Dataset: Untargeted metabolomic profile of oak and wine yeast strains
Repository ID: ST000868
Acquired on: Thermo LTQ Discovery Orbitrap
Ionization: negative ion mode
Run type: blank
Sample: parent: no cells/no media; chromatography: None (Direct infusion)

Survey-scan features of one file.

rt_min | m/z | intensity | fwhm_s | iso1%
0.18 | 400.870 | 3.3e4 | 4 | -
0.18 | 656.238 | 3.4e5 | 2 | -
0.18 | 108.997 | 2.4e5 | 6 | -
0.18 | 679.504 | 5.9e4 | 7 | -
0.18 | 656.847 | 4.9e4 | 3 | -
0.18 | 75.963 | 3.0e4 | 4 | -
0.19 | 241.218 | 6.7e4 | 8 | -
0.19 | 655.439 | 6.1e4 | 4 | -
0.20 | 655.994 | 3.9e5 | 6 | -
0.20 | 655.934 | 3.8e5 | 9 | -
0.20 | 164.006 | 1.0e5 | 5 | -
0.20 | 113.059 | 4.7e4 | 6 | -
0.20 | 72.827 | 3.2e4 | 3 | -
0.21 | 164.011 | 8.7e4 | 7 | -
0.21 | 72.880 | 6.3e4 | 6 | -
0.21 | 151.044 | 3.4e4 | 4 | -
0.22 | 326.547 | 1.8e5 | 2 | -
0.22 | 656.618 | 1.7e5 | 4 | -
0.22 | 416.843 | 3.1e4 | 4 | -
0.22 | 163.978 | 7.9e4 | 2 | -
0.22 | 72.869 | 6.5e4 | 3 | -
0.22 | 655.350 | 6.2e4 | 4 | -
0.22 | 72.851 | 5.6e4 | 5 | -
0.22 | 72.869 | 5.2e4 | 12 | -
0.22 | 699.437 | 3.7e4 | 2 | -
0.22 | 72.832 | 3.3e4 | 4 | -
0.23 | 163.928 | 1.1e5 | 2 | -
0.23 | 163.918 | 8.3e4 | 4 | -
0.23 | 72.847 | 4.1e4 | 4 | -
0.23 | 326.852 | 3.4e4 | 2 | -
0.23 | 197.003 | 2.4e4 | 8 | -
0.24 | 655.492 | 1.8e5 | 3 | -
0.24 | 163.942 | 8.0e4 | 5 | -
0.24 | 72.842 | 5.1e4 | 3 | -
0.24 | 788.409 | 4.7e4 | 2 | -
0.24 | 163.877 | 4.2e4 | 4 | -
0.24 | 163.888 | 3.8e4 | 4 | -
0.25 | 656.197 | 3.8e5 | 5 | -
0.25 | 656.265 | 2.4e5 | 2 | -
0.25 | 656.308 | 1.9e5 | 4 | -
0.25 | 72.884 | 6.9e4 | 25 | -
0.26 | 655.903 | 4.3e5 | 4 | -
0.26 | 326.536 | 1.4e5 | 1 | -
0.26 | 163.997 | 8.5e4 | 4 | -
0.26 | 72.885 | 7.5e4 | 10 | -
0.26 | 656.115 | 3.8e5 | 3 | -
0.26 | 164.027 | 9.1e4 | 2 | -
0.26 | 164.006 | 7.8e4 | 10 | -
0.26 | 257.052 | 3.7e4 | 2 | -
0.26 | 274.882 | 3.1e4 | 3 | -
0.27 | 72.923 | 8.0e4 | 10 | -
0.27 | 164.059 | 6.7e4 | 9 | -
0.28 | 656.359 | 1.3e5 | 5 | -
0.28 | 72.890 | 6.9e4 | 19 | -
0.28 | 656.655 | 5.8e4 | 4 | -
0.28 | 72.892 | 5.4e4 | 12 | -
0.28 | 214.977 | 5.3e4 | 8 | -
0.29 | 655.846 | 5.9e5 | 2 | 59
0.29 | 655.758 | 2.7e5 | 1 | -
0.29 | 326.523 | 2.0e5 | 6 | -
0.29 | 163.962 | 1.5e5 | 8 | -
0.29 | 163.952 | 9.8e4 | 7 | -
0.29 | 72.859 | 7.9e4 | 5 | -
0.29 | 164.027 | 7.6e4 | 4 | -
0.29 | 326.503 | 6.0e4 | 8 | -
0.29 | 72.861 | 5.2e4 | 15 | -
0.29 | 216.923 | 3.4e4 | 4 | -
0.29 | 87.600 | 3.1e4 | 19 | -
0.29 | 81.632 | 2.4e4 | 7 | -
0.29 | 72.822 | 1.9e4 | 3 | -
0.30 | 72.877 | 9.1e4 | 4 | -
0.30 | 72.872 | 7.2e4 | 6 | -
0.30 | 788.399 | 5.1e4 | 23 | -
0.30 | 225.008 | 4.3e4 | 5 | -
0.30 | 400.869 | 3.9e4 | 6 | -
0.30 | 72.845 | 3.4e4 | 13 | -
0.30 | 656.274 | 4.1e5 | 3 | -
0.30 | 164.079 | 1.4e5 | 6 | -
0.30 | 656.491 | 1.2e5 | 1 | -
0.30 | 72.922 | 6.8e4 | 6 | -
0.30 | 72.910 | 5.6e4 | 9 | -
0.30 | 195.832 | 4.8e4 | 5 | -
0.30 | 164.092 | 4.3e4 | 5 | -
0.31 | 656.147 | 3.4e5 | 3 | -
0.31 | 656.243 | 3.2e5 | 6 | -
0.31 | 655.919 | 3.0e5 | 5 | -
0.31 | 164.066 | 1.1e5 | 4 | -
0.31 | 164.012 | 9.1e4 | 1 | -
0.31 | 294.183 | 2.9e4 | 15 | -
0.32 | 656.102 | 3.3e5 | 3 | -
0.32 | 656.025 | 3.1e5 | 8 | 40
0.32 | 72.917 | 5.1e4 | 3 | -
0.32 | 72.903 | 5.1e4 | 6 | -
0.32 | 322.887 | 3.8e4 | 8 | -
0.32 | 398.874 | 2.8e4 | 4 | -
0.33 | 326.541 | 2.1e5 | 9 | -
0.33 | 656.368 | 1.8e5 | 1 | -
0.33 | 164.037 | 8.7e4 | 14 | -
0.34 | 72.861 | 4.3e4 | 5 | -
0.34 | 156.945 | 4.3e4 | 13 | -
